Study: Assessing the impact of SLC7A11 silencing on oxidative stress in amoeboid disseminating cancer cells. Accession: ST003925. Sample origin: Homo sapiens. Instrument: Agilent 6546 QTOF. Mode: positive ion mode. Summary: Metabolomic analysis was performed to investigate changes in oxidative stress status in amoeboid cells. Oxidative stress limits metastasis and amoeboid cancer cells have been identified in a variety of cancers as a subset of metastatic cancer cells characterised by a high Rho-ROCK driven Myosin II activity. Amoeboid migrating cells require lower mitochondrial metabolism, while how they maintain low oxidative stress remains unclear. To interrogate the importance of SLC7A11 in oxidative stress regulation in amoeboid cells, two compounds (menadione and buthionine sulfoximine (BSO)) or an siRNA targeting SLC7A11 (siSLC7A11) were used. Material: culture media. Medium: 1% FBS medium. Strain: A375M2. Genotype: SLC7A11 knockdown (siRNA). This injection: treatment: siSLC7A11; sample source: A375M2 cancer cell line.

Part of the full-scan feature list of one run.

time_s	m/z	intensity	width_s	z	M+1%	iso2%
489	433.135	3.0e4	20	-	-	-
489	438.180	2.7e4	19	1	11	-
489	909.218	1.9e4	5	-	-	-
489	313.082	1.6e4	20	-	-	-
489	239.082	1.0e4	14	-	-	-
489	142.031	1.0e4	20	-	-	-
489	199.069	8.7e3	16	-	-	-
489	1344.349	7.5e3	3	-	-	-
490	360.109	2.5e4	7	-	-	-
490	440.149	8.2e3	7	-	-	-
493	376.114	2.7e4	10	1	19	9
493	247.073	1.4e4	22	-	-	-
493	434.137	8.7e3	20	-	-	-
494	277.115	2.1e4	11	1	18	-
494	1306.902	1.9e4	17	-	-	-
494	440.140	1.5e4	18	-	-	-
494	875.271	1.2e4	19	-	-	-
494	203.073	1.1e4	22	-	-	-
494	310.097	1.1e4	19	-	-	-
494	332.105	6.0e3	19	-	-	-
494	295.138	5.9e3	5	-	-	-
495	259.105	1.6e4	5	-	-	-
495	436.411	7.1e3	9	-	-	-
500	436.386	1.4e4	18	-	-	-
500	1523.469	6.5e3	15	-	-	-
501	214.032	8.0e3	11	-	-	-
503	870.269	4.1e4	18	-	-	-
503	289.087	3.8e4	11	-	-	-
503	1523.967	2.7e4	16	2	121	-
503	289.069	1.1e4	20	-	-	-
503	304.093	7.8e3	18	-	-	-
504	130.049	3.4e4	9	-	-	-
504	186.056	3.4e4	21	1	12	8
504	202.051	2.3e4	22	-	-	-
504	184.041	2.0e4	22	1	22	-
504	160.041	1.5e4	13	-	-	-
504	230.046	1.2e4	22	1	25	-
504	131.037	1.1e4	20	-	-	-
504	868.265	6.0e3	17	-	-	-
505	909.217	2.8e4	6	1	33	19
